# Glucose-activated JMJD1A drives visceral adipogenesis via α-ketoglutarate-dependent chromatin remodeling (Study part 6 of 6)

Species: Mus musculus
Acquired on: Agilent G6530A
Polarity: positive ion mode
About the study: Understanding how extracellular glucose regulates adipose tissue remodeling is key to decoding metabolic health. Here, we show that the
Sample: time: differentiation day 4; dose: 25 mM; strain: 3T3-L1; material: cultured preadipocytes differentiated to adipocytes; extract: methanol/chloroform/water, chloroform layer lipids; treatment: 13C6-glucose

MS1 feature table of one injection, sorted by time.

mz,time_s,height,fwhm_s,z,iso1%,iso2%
107.070,692,3.1e2,27,-,-,-
393.289,692,3.9e2,34,-,-,-
586.527,692,3.3e2,6,-,-,-
575.523,693,8.0e2,8,-,-,-
535.470,693,5.1e2,9,-,-,-
281.210,693,3.9e2,33,-,-,-
574.520,694,8.4e2,7,-,-,-
577.532,694,6.6e2,7,1,55,86
311.258,694,5.2e2,9,1,28,-
314.267,694,3.5e2,3,-,-,-
553.484,694,2.7e2,7,-,-,-
705.556,694,1.2e3,14,1,32,21
576.527,694,5.4e2,8,-,-,-
299.256,694,4.0e2,9,-,-,-
199.170,694,3.5e2,10,-,-,-
802.583,694,3.4e2,5,-,-,-
297.244,694,2.8e2,23,-,-,-
1490.143,695,5.1e2,8,1,99,-
480.548,695,3.8e2,15,-,-,-
862.628,695,3.3e2,9,1,52,-
583.530,695,3.2e2,7,-,-,-
448.286,695,3.0e2,13,-,-,-
202.146,696,2.9e2,23,-,-,-
252.186,696,5.8e2,5,-,-,-
581.546,696,4.0e2,9,-,-,-
419.314,696,3.3e2,25,-,-,-
314.270,696,3.0e2,4,-,-,-
101.108,697,6.4e2,108,-,-,-
824.642,697,4.2e2,11,1,28,-
207.158,697,3.8e2,12,-,-,-
248.164,698,3.8e2,43,-,-,-
802.574,698,3.6e2,7,1,67,-
365.358,698,3.6e2,10,-,-,-
119.087,700,6.9e2,39,-,-,-
801.633,700,3.0e2,5,-,-,-
127.080,700,3.2e2,4,-,-,-
810.598,701,6.6e2,21,-,-,-
362.341,701,2.9e2,58,-,-,-
1540.158,702,5.5e2,13,1,90,53
122.096,702,4.5e2,8,-,-,-
101.068,702,3.0e2,15,-,-,-
797.630,704,1.1e3,17,1,71,-
1516.157,704,9.6e2,11,1,101,40
720.552,704,5.2e2,11,1,45,-
100.113,704,4.2e2,5,-,-,-
209.201,704,3.8e2,33,-,-,-
114.108,704,3.8e2,8,-,-,-
237.183,704,3.0e2,6,-,-,-
252.191,706,6.3e2,5,-,-,-
124.094,706,3.6e2,4,-,-,-
150.025,706,2.7e2,9,-,-,-
703.538,707,5.4e2,5,-,-,-
109.100,707,3.1e2,33,-,-,-
178.124,707,3.0e2,9,-,-,-
296.238,708,6.1e2,8,-,-,-
539.485,708,3.8e2,10,-,-,-
406.218,708,3.2e2,9,-,-,-
758.582,708,6.8e2,40,-,-,-
538.477,708,5.0e2,7,-,-,-
799.636,708,3.4e2,17,-,-,-
540.484,709,2.7e2,10,-,-,-
759.605,710,3.6e2,6,-,-,-
300.253,710,2.7e2,15,-,-,-
794.621,711,1.0e3,5,-,-,-
740.556,712,5.9e2,14,-,-,-
760.590,712,1.2e3,37,-,-,-
114.105,712,2.9e2,9,-,-,-
177.111,712,2.9e2,4,-,-,-
795.629,713,4.5e2,3,-,-,-
733.566,713,3.8e2,11,-,-,-
782.589,713,3.2e2,7,-,-,-
101.070,713,3.0e2,4,-,-,-
599.532,714,8.5e2,9,-,-,-
284.291,714,4.4e2,23,-,-,-
239.150,714,2.9e2,13,-,-,-
538.494,714,2.9e2,5,-,-,-
296.243,714,6.0e2,21,-,-,-
820.605,714,4.7e2,9,-,-,-
163.134,714,4.2e2,25,-,-,-
426.369,714,3.9e2,3,-,-,-
741.561,714,3.1e2,9,-,-,-
596.524,715,1.1e3,10,1,58,29
400.286,715,1.0e3,13,1,28,-
822.635,715,7.6e2,20,-,-,-
840.633,715,3.5e2,15,-,-,-
311.311,715,2.8e2,25,-,-,-
601.538,715,2.7e2,7,1,61,-
757.633,716,4.6e2,10,-,-,-
111.091,716,4.5e2,7,-,-,-
600.536,716,3.8e2,7,-,-,-
774.594,716,3.6e2,13,-,-,-
612.515,716,3.3e2,7,-,-,-
280.164,716,3.4e2,8,-,-,-
237.183,716,3.2e2,7,-,-,-
611.515,718,6.8e2,10,-,-,-
613.517,718,5.8e2,7,1,52,-
762.607,718,3.9e2,6,-,-,-
112.075,718,3.4e2,5,-,-,-
249.205,718,3.2e2,10,-,-,-
756.629,718,7.5e2,11,-,-,-
